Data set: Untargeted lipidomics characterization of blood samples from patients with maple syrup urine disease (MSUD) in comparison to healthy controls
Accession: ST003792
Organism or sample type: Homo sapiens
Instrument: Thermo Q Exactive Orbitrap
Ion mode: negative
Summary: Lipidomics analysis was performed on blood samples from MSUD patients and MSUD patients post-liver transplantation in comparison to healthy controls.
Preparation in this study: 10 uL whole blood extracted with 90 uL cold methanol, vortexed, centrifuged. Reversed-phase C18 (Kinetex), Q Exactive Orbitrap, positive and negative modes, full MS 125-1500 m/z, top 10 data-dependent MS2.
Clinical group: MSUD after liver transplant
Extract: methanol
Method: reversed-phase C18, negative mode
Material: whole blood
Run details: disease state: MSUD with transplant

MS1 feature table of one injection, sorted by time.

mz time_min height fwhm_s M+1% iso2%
417.3223 2.73 1.0e6 3 25 4
814.5240 2.73 2.4e5 9 49 -
468.2387 2.74 5.4e5 4 51 -
1123.6743 2.74 2.2e5 3 58 27
456.2389 2.75 4.5e5 4 48 -
850.5240 2.75 2.6e5 5 52 -
826.5243 2.75 4.8e5 7 48 -
824.5085 2.75 2.6e5 4 50 -
796.5137 2.76 2.7e5 14 47 -
852.5388 2.76 2.2e5 5 52 -
770.4981 2.76 1.9e5 8 46 -
481.2466 2.77 3.7e5 5 51 -
469.2460 2.77 2.8e5 5 54 -
397.3322 2.78 7.2e5 4 28 4
297.2798 2.79 3.3e5 4 21 -
798.5290 2.79 2.2e5 11 44 25
876.5973 2.81 6.0e5 4 50 14
607.4218 2.81 6.4e5 3 38 9
832.5710 2.81 6.3e5 6 47 -
940.4809 2.81 3.4e5 3 93 -
1141.0912 2.82 1.1e6 4 31 6
1144.0646 2.82 4.4e5 3 28 6
1241.0519 2.82 2.1e5 2 44 15
1127.0748 2.82 2.1e5 3 35 -
830.5555 2.83 3.9e5 6 51 -
1167.7004 2.83 1.8e5 2 56 27
854.4979 2.84 3.3e6 4 55 -
757.9156 2.84 8.0e5 3 80 -
375.2936 2.84 3.7e5 16 - -
457.2467 2.84 1.9e5 4 46 -
705.5191 2.85 1.8e6 3 42 10
411.3480 2.85 3.3e5 5 29 -
165.0398 2.85 2.0e5 4 - -
830.4980 2.87 2.6e6 3 54 -
1151.7056 2.87 1.7e6 3 65 27
794.5092 2.87 1.0e6 3 43 -
482.2544 2.88 2.4e6 4 52 -
965.5163 2.88 5.6e5 4 53 -
470.2543 2.88 4.3e5 5 64 -
754.5030 2.88 2.1e5 7 48 -
780.4821 2.88 2.0e5 4 70 -
311.2956 2.89 2.9e6 3 22 -
731.5348 2.89 2.1e6 3 40 9
679.3172 2.89 8.6e5 2 41 9
856.5097 2.89 5.4e5 6 - -
495.2622 2.89 1.9e5 5 57 -
778.5131 2.90 5.1e5 3 44 67
389.3094 2.91 4.6e6 18 25 3
329.2882 2.91 5.6e5 17 22 5
881.5188 2.91 4.2e5 3 47 -
337.3114 2.91 4.0e5 3 24 -
806.4982 2.92 1.8e6 6 56 -
719.5349 2.92 6.0e5 4 46 -
483.2602 2.92 5.2e5 7 37 -
857.5186 2.94 3.6e6 3 53 -
459.3270 2.94 3.4e6 6 36 6
635.4531 2.94 2.8e5 3 38 -
833.5181 2.95 4.2e6 3 - -
832.5138 2.95 3.3e6 4 - -
782.4983 2.95 2.2e6 3 43 -
693.4502 2.95 2.9e5 3 45 -
777.5763 2.95 2.6e5 4 41 -
134.8933 2.95 1.9e5 10 - -
669.4506 2.95 1.8e5 4 46 -
580.3392 2.96 8.9e5 2 33 7
425.3637 2.96 6.6e5 4 31 6
758.4987 2.96 4.5e5 3 44 -
519.3903 2.96 1.8e5 13 40 -
883.5344 2.97 2.3e6 4 53 -
859.5331 2.97 1.7e6 4 46 -
830.4957 2.98 4.1e5 5 51 -
449.2945 2.98 2.3e5 14 - -
325.3111 2.98 2.3e5 5 21 -
1179.7374 2.98 1.8e5 3 58 21
808.5137 2.98 1.5e7 4 51 -
784.5131 2.98 1.4e6 4 49 -
461.3634 2.98 2.6e5 3 29 -
239.0593 2.98 2.5e5 3 - -
1123.0797 2.99 3.0e5 3 35 -
871.5341 2.99 2.6e5 3 57 25
1483.0502 2.99 2.5e5 2 87 46
645.4496 2.99 2.0e5 2 41 -
733.5505 3.00 2.0e7 3 44 11
796.5136 3.00 1.2e6 3 46 -
734.4985 3.00 9.3e5 3 48 -
719.4660 3.00 9.0e5 3 44 -
659.5120 3.00 8.0e5 3 45 -
736.5154 3.00 4.3e5 3 - -
822.5291 3.00 4.1e5 4 54 -
719.5341 3.00 4.0e5 3 42 -
892.6006 3.00 3.7e5 3 - -
439.3791 3.00 3.7e5 4 23 -
815.5535 3.00 3.3e5 3 - -
772.5158 3.00 2.2e5 3 - -
792.5176 3.00 1.9e5 3 - -
695.4658 3.02 2.2e6 3 45 -
845.5066 3.02 6.3e5 3 - -
519.3477 3.02 4.9e5 5 41 -
834.5292 3.04 5.3e7 4 54 -
759.5658 3.04 9.6e6 3 47 -
564.3441 3.04 6.3e6 3 37 -
671.4660 3.04 4.5e6 3 45 9
760.5136 3.04 3.4e6 3 46 -
909.5493 3.04 9.4e5 3 54 -
721.4804 3.04 7.6e5 4 50 -
856.5120 3.04 5.2e5 3 - -
1285.7630 3.04 4.0e5 3 62 -
685.5280 3.04 3.4e5 4 41 -
1225.7430 3.04 3.4e5 3 80 -
745.5509 3.04 1.8e5 4 - -
885.5498 3.05 3.1e7 3 52 -
861.5498 3.05 5.4e6 3 49 -
848.5428 3.05 2.9e5 6 75 -
864.5631 3.05 2.0e5 3 - -
1483.0033 3.05 1.8e5 2 - -
810.5291 3.06 1.3e8 3 49 -
786.5292 3.06 1.1e7 4 48 -
697.4814 3.06 1.4e6 3 45 -
911.5647 3.06 1.2e6 3 54 -
832.5114 3.06 9.9e5 5 - -
748.5179 3.06 3.8e5 3 42 -
910.4567 3.06 2.9e5 3 68 -
202.6342 3.06 2.3e5 3 - -
836.5438 3.07 3.3e7 4 50 -
824.5446 3.07 3.2e6 4 55 -
297.1528 3.07 6.7e5 12 22 -
1499.0800 3.07 2.8e5 2 - -
265.1478 3.07 2.5e5 13 - -
926.4703 3.07 2.3e5 4 93 78
747.5659 3.08 5.0e6 4 48 11
311.1686 3.08 2.0e6 17 19 -
339.3265 3.08 8.3e5 4 28 -
779.5925 3.08 3.4e5 4 53 -
445.3684 3.08 2.5e5 9 - -
785.5807 3.08 2.1e5 4 - -
887.5607 3.09 5.8e6 6 55 18
777.5766 3.09 6.7e5 3 54 -
647.4655 3.09 6.5e5 3 44 -
774.5301 3.09 5.8e5 3 45 -
1082.6837 3.09 4.7e5 3 - -
365.3423 3.09 4.4e5 3 29 -
858.5253 3.09 3.9e5 3 - -
773.5341 3.09 3.5e5 3 - -
818.5331 3.09 2.3e5 4 57 -
681.4855 3.09 1.8e5 3 - -
812.5402 3.10 3.2e7 6 47 -
673.4813 3.10 4.1e6 4 39 9
760.4894 3.10 5.2e5 3 49 -
850.5593 3.10 4.8e5 7 53 -
705.4860 3.10 4.8e5 4 42 -
811.9620 3.10 3.3e5 3 120 -
773.5818 3.10 2.9e5 2 - -
453.3949 3.10 2.3e5 4 27 -
800.5456 3.10 2.0e5 5 - -
762.5318 3.12 8.9e6 3 46 22
820.5497 3.12 4.8e5 4 42 -
747.4972 3.12 3.9e5 4 75 -
686.4772 3.12 3.0e5 6 - -
794.5333 3.12 2.3e5 4 64 -
761.5814 3.13 1.2e8 4 46 12
838.5597 3.13 2.6e7 6 52 -
687.5428 3.13 4.6e6 4 42 -
920.6314 3.13 4.0e6 4 51 16
863.5650 3.13 2.7e6 4 - -
723.4971 3.13 2.1e6 4 49 11
786.5056 3.13 1.5e6 3 45 -
1492.1121 3.13 1.3e6 3 - -
860.6094 3.13 1.1e6 4 47 20
913.5807 3.13 8.9e5 4 55 17
1467.1640 3.13 7.9e5 3 - -
737.5368 3.13 6.2e5 4 - -
796.5494 3.13 4.3e5 4 - -
788.5453 3.15 3.5e7 4 45 17
736.4925 3.15 5.1e6 5 45 -
699.4971 3.15 2.3e6 5 42 -
353.3423 3.15 2.4e5 6 - -
749.5135 3.15 2.0e5 6 - -
834.5869 3.15 1.8e5 4 - -
864.5755 3.17 1.6e7 4 54 -
787.5971 3.17 5.1e6 4 50 -
812.9704 3.17 1.3e6 4 108 -
776.5480 3.17 6.0e5 5 41 -
799.9623 3.17 4.0e5 5 - -
840.5753 3.18 3.4e7 4 49 -
802.5605 3.18 3.4e6 4 51 -
764.5956 3.18 2.9e6 7 - -
712.4924 3.18 2.3e6 6 39 -
659.5138 3.18 2.1e6 4 - -
890.5911 3.18 1.4e6 4 53 -
707.5024 3.18 8.8e5 4 44 30
852.5754 3.18 7.6e5 4 55 -
826.5561 3.18 7.2e5 9 45 -
750.5081 3.18 6.7e5 4 - -
822.5649 3.18 6.6e5 6 30 -
726.5131 3.18 5.9e5 4 - -
234.9753 3.18 4.1e5 6 - -
733.5198 3.18 2.5e5 7 - -
467.4103 3.18 2.4e5 7 - -
762.5077 3.20 1.5e8 4 48 -
816.5761 3.20 1.4e8 4 49 -
720.4974 3.20 2.8e7 4 48 -
688.4923 3.20 7.0e6 4 44 9
770.5130 3.20 4.1e6 3 - -
325.1841 3.20 2.9e6 4 13 6
775.5972 3.20 2.4e6 4 - -
339.1997 3.20 1.6e6 6 18 -
141.0156 3.20 8.4e5 11 - -
675.4970 3.20 6.8e5 4 54 14
828.5751 3.20 5.5e5 8 70 -
898.5782 3.20 4.5e5 4 - -
265.1477 3.20 4.2e5 6 - -
779.5642 3.20 4.1e5 4 - -
819.5507 3.20 4.0e5 4 - -
798.5652 3.20 3.3e5 4 - -
808.5136 3.20 2.5e5 3 - -
533.3517 3.20 1.9e5 15 - -
738.5080 3.22 9.6e7 4 46 -
764.5219 3.22 8.1e7 5 48 -
842.5904 3.22 3.3e7 5 50 14
715.5112 3.22 1.7e7 5 - -
701.5128 3.22 2.0e6 5 48 -
1496.0669 3.22 1.4e6 5 107 93
367.3578 3.22 1.2e6 5 - -
1473.0658 3.22 9.8e5 5 65 -
878.5901 3.22 2.5e5 5 - -
792.5761 3.24 2.6e7 4 46 1
746.5131 3.24 2.2e7 5 48 -
741.5260 3.24 1.3e7 5 - -
789.6126 3.24 1.0e7 4 50 12
830.5912 3.24 2.4e6 7 51 -
813.9777 3.24 1.8e6 5 83 -
824.5811 3.24 1.2e6 6 56 -
854.5908 3.24 6.6e5 5 55 -
850.5967 3.24 5.9e5 6 61 -
772.5285 3.26 1.5e7 4 51 -
892.6071 3.26 3.1e6 6 56 -
826.5964 3.26 1.6e6 4 - -
752.5228 3.26 1.3e6 4 47 11
804.5739 3.26 1.1e6 7 59 -
734.5135 3.26 3.8e5 6 - -
818.5917 3.28 7.4e7 4 49 14
722.5130 3.28 3.1e7 4 45 15
698.5131 3.28 2.5e6 3 45 -
690.5080 3.28 1.5e6 3 41 -
852.6118 3.28 1.5e6 4 - -
815.6287 3.28 1.4e6 4 54 -
1393.8561 3.28 1.1e6 3 63 -
841.6440 3.28 9.7e5 4 - -
828.6119 3.28 6.2e5 7 48 -
798.5448 3.28 5.5e5 4 - -
728.5242 3.28 4.2e5 6 - -
1367.8409 3.28 3.5e5 4 53 -
381.3736 3.28 3.4e5 6 - -
1333.8349 3.28 2.9e5 3 - -
726.5799 3.28 2.2e5 4 37 -
716.5237 3.29 6.2e7 4 43 11
748.5284 3.29 4.9e7 4 46 -
844.6072 3.29 4.4e7 3 50 -
868.6072 3.29 1.2e7 4 52 -
790.5366 3.29 8.2e6 8 51 -
760.5286 3.29 1.2e6 4 47 -
1476.1001 3.29 1.0e6 3 101 52
1467.0610 3.29 8.8e5 4 56 23
806.5917 3.29 7.0e5 3 60 -
766.5391 3.31 5.0e7 4 49 14
742.5394 3.31 3.4e7 4 45 -
792.5530 3.31 8.4e6 6 53 -
736.5288 3.31 2.1e6 4 56 20
832.6067 3.31 1.6e6 6 49 16
867.6597 3.31 1.6e6 4 37 -
1492.0693 3.31 4.5e5 6 - -
803.6323 3.31 2.5e5 4 - -
918.6237 3.31 2.0e5 7 60 -
166.9925 3.31 1.8e5 11 - -
596.5258 3.34 1.4e7 4 - -
870.6207 3.34 7.4e6 6 53 15
804.6120 3.34 4.4e6 4 48 -
1369.8563 3.34 3.1e6 4 81 -
533.4060 3.34 2.6e6 17 39 8
762.5439 3.34 1.7e6 5 48 -
730.5393 3.34 1.6e6 4 - -
802.5967 3.34 1.2e6 7 51 -
473.3847 3.34 7.1e5 17 29 -
582.5102 3.34 6.1e5 6 - -
673.5054 3.34 4.6e5 7 - -
855.6632 3.34 4.1e5 6 - -
878.6272 3.34 4.0e5 5 - -
1494.0818 3.34 3.2e5 4 - -
858.6215 3.34 2.2e5 5 - -
774.5442 3.36 3.8e7 5 49 -
700.5286 3.36 2.0e7 5 46 12
1395.8717 3.36 6.8e6 5 80 -
817.6442 3.36 4.7e6 5 49 12
821.6110 3.36 4.4e6 5 - -
1335.8507 3.36 2.1e6 5 77 -
854.6270 3.36 1.2e6 5 52 23
830.6282 3.36 8.2e5 6 54 -
800.5591 3.36 6.6e5 5 - -
896.6365 3.36 5.9e5 6 51 -
395.3891 3.36 4.8e5 5 - -
750.5441 3.38 7.7e7 6 47 16
776.5591 3.38 4.2e7 5 50 -
869.6753 3.38 2.6e7 5 54 -
846.6226 3.38 2.0e7 5 50 14
726.5444 3.38 1.2e7 5 46 -
843.6596 3.38 7.7e6 5 51 -
794.5697 3.38 6.5e6 5 47 14
795.6411 3.38 6.7e5 4 62 -
581.5268 3.38 5.7e5 6 - -
1479.1069 3.38 4.4e5 8 - -
880.6447 3.38 2.7e5 6 - -
611.5448 3.38 2.1e5 5 - -
744.5550 3.40 2.7e7 5 45 -
770.5696 3.40 3.3e6 5 42 -
675.5202 3.40 2.2e6 5 - -
1048.7586 3.40 1.6e6 4 - -
764.5597 3.40 1.6e6 5 50 -
714.5447 3.40 1.2e6 4 - -
767.6066 3.40 9.9e5 5 - -
1192.7936 3.40 9.7e5 4 - -
873.6426 3.40 8.5e5 4 - -
1413.8843 3.40 7.6e5 4 84 -
1383.8715 3.40 7.2e5 5 - -
747.5664 3.40 4.0e5 5 - -
898.6515 3.40 3.5e5 4 - -
593.3726 3.40 3.3e5 11 54 -
1397.8873 3.42 1.9e7 5 80 35
1337.8658 3.42 6.0e6 5 73 33
857.6756 3.42 4.4e6 5 53 -
1030.7406 3.42 2.5e6 4 - -
806.6290 3.42 1.6e6 4 - -
802.5754 3.42 1.4e6 5 52 -
1423.9031 3.42 1.1e6 5 70 -
887.6857 3.42 5.7e5 6 53 -
601.5159 3.42 4.6e5 5 - -
602.5097 3.42 4.3e5 6 - -
883.6954 3.42 4.1e5 4 - -
882.6592 3.42 2.6e5 5 - -
155.3220 3.42 2.6e5 5 - -
674.1838 3.42 2.0e5 11 49 -
871.6911 3.44 1.0e8 5 55 -
778.5754 3.44 3.7e7 5 51 22
845.6754 3.44 3.0e7 5 54 15
728.5601 3.44 2.6e7 5 46 12
848.6449 3.44 9.8e5 5 - -
828.5913 3.44 4.5e5 5 - -
1134.7887 3.44 3.1e5 5 - -
1076.7869 3.44 2.5e5 5 - -
623.5733 3.46 1.9e7 4 43 -
897.7067 3.46 4.2e6 5 59 -
769.6230 3.46 3.6e6 5 53 -
804.5906 3.46 2.6e6 5 54 -
797.6524 3.46 2.3e6 5 58 -
702.6033 3.46 2.1e6 5 - -
1194.8090 3.46 1.7e6 5 65 -
599.5289 3.46 1.1e6 4 - -
609.5575 3.46 7.6e5 5 - -
772.5852 3.46 7.5e5 5 49 -
847.6456 3.46 7.0e5 4 - -
953.6939 3.46 6.1e5 5 58 -
547.4218 3.46 5.7e5 22 36 9
1411.9041 3.46 4.4e5 5 - -
743.6079 3.46 3.7e5 6 - -
850.6462 3.46 2.5e5 6 - -
927.6808 3.46 2.0e5 5 - -
859.6913 3.48 1.2e7 4 54 14
885.7073 3.48 2.5e6 5 58 -
1425.9198 3.48 1.6e6 4 78 -
889.7017 3.48 1.5e6 4 58 -
1032.7561 3.48 9.0e5 4 61 -
627.5208 3.48 6.0e5 4 - -
141.0156 3.48 5.5e5 16 - -
1365.8958 3.48 5.1e5 6 - -
972.7340 3.48 3.1e5 6 - -
910.6917 3.48 2.4e5 5 47 -
934.6913 3.48 2.3e5 5 - -
638.5725 3.48 2.3e5 5 48 -
846.6232 3.48 2.2e5 16 - -
678.6044 3.50 7.7e6 5 47 -
679.5520 3.50 4.0e6 4 31 -
652.5888 3.50 3.5e6 4 42 -
644.5982 3.50 3.1e6 4 48 -
707.5947 3.50 3.1e6 4 - -
680.5760 3.50 2.3e6 4 - -
690.6044 3.50 2.2e6 5 51 -
756.5907 3.50 1.9e6 5 44 20
618.5821 3.50 8.6e5 4 - -
703.5527 3.50 8.3e5 5 63 -
807.6063 3.50 7.7e5 8 - -
654.5623 3.50 5.3e5 8 - -
665.5923 3.50 2.5e5 5 - -
873.7066 3.52 9.4e7 5 56 17
704.6200 3.52 2.9e7 4 50 -
899.7223 3.52 6.8e6 6 55 -
799.6683 3.52 2.5e6 5 54 13
832.6226 3.52 1.2e6 4 51 24
808.6214 3.52 9.4e5 5 46 -
734.6312 3.52 8.9e5 5 - -
783.6093 3.52 5.1e5 6 - -
696.6153 3.52 4.4e5 6 45 -
